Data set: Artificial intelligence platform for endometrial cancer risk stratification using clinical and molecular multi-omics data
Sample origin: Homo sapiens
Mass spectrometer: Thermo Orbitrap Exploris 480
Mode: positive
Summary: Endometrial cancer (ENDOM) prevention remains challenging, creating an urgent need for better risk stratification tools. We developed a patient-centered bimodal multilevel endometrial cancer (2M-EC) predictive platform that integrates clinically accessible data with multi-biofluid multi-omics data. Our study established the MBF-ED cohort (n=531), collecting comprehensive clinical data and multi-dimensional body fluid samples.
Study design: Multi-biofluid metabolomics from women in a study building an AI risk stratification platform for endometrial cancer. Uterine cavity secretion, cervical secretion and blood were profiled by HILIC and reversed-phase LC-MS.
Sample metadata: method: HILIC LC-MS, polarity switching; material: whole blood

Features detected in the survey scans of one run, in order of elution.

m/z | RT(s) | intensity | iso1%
653.047 | 419 | 1.1e6 | -
1046.962 | 419 | 7.8e5 | -
1031.489 | 419 | 7.5e5 | -
914.903 | 420 | 5.0e6 | -
996.906 | 420 | 3.0e6 | -
767.937 | 420 | 3.0e6 | -
685.933 | 420 | 2.7e6 | -
919.963 | 420 | 2.5e6 | -
1078.910 | 420 | 2.4e6 | -
797.460 | 420 | 2.2e6 | -
800.951 | 420 | 2.1e6 | -
838.461 | 420 | 1.9e6 | -
763.943 | 420 | 1.7e6 | -
294.964 | 420 | 1.3e6 | -
652.999 | 420 | 1.2e6 | -
915.969 | 420 | 1.1e6 | -
722.943 | 420 | 1.1e6 | -
467.030 | 420 | 1.0e6 | -
925.969 | 420 | 9.8e5 | -
320.034 | 420 | 7.7e5 | -
960.965 | 421 | 2.9e6 | -
629.039 | 421 | 2.5e6 | -
591.951 | 421 | 2.4e6 | -
773.940 | 421 | 2.0e6 | -
711.040 | 421 | 1.4e6 | -
792.965 | 421 | 1.3e6 | -
715.457 | 421 | 1.1e6 | -
940.996 | 421 | 1.0e6 | -
809.439 | 421 | 1.0e6 | -
820.948 | 421 | 4.6e6 | 21
547.036 | 421 | 3.9e6 | 30
902.951 | 421 | 3.7e6 | 21
732.939 | 421 | 2.2e6 | -
826.922 | 421 | 2.1e6 | -
802.961 | 421 | 1.9e6 | -
638.954 | 421 | 1.8e6 | -
867.926 | 421 | 1.8e6 | -
797.902 | 421 | 1.7e6 | -
609.935 | 421 | 1.7e6 | -
716.867 | 421 | 1.6e6 | -
814.943 | 421 | 1.4e6 | -
879.905 | 421 | 1.2e6 | -
679.957 | 421 | 1.2e6 | -
715.899 | 421 | 1.1e6 | -
778.877 | 421 | 1.1e6 | -
130.958 | 421 | 9.6e5 | -
809.884 | 421 | 9.0e5 | -
686.878 | 421 | 7.9e5 | -
908.925 | 421 | 7.4e5 | -
817.004 | 421 | 7.2e5 | -
680.901 | 422 | 6.3e6 | -
465.032 | 422 | 5.2e6 | -
614.928 | 422 | 3.3e6 | -
950.871 | 422 | 2.7e6 | -
1008.913 | 422 | 2.7e6 | -
470.858 | 422 | 2.5e6 | -
691.938 | 422 | 1.9e6 | -
974.831 | 422 | 1.5e6 | -
720.957 | 422 | 1.5e6 | -
262.898 | 422 | 1.5e6 | -
703.919 | 422 | 1.4e6 | -
896.944 | 422 | 1.4e6 | -
824.914 | 422 | 1.4e6 | -
248.919 | 422 | 1.4e6 | -
1090.913 | 422 | 1.3e6 | -
892.827 | 422 | 1.3e6 | -
597.954 | 422 | 1.2e6 | -
281.042 | 422 | 1.0e6 | -
508.907 | 422 | 9.3e5 | -
1002.908 | 422 | 8.4e5 | -
904.835 | 422 | 8.4e5 | -
738.945 | 423 | 6.4e6 | 19
279.044 | 423 | 6.2e6 | -
516.894 | 423 | 6.1e6 | -
306.852 | 423 | 5.8e6 | -
450.922 | 423 | 5.7e6 | -
204.913 | 423 | 5.6e6 | -
844.908 | 423 | 5.2e6 | 19
434.891 | 423 | 5.2e6 | -
598.897 | 423 | 4.8e6 | 14
257.062 | 423 | 3.9e6 | -
926.910 | 423 | 3.9e6 | -
786.865 | 423 | 3.5e6 | -
868.868 | 423 | 3.2e6 | -
166.916 | 423 | 3.2e6 | -
556.887 | 423 | 2.3e6 | -
744.919 | 423 | 2.2e6 | -
344.901 | 423 | 1.8e6 | -
756.900 | 423 | 1.8e6 | -
650.936 | 423 | 1.6e6 | -
497.962 | 423 | 1.4e6 | -
634.864 | 423 | 1.4e6 | -
556.952 | 423 | 1.4e6 | -
1056.834 | 423 | 1.3e6 | -
431.000 | 423 | 1.2e6 | -
590.910 | 423 | 1.2e6 | -
658.825 | 423 | 1.1e6 | -
740.828 | 423 | 1.1e6 | -
580.913 | 423 | 1.1e6 | -
822.832 | 423 | 1.0e6 | -
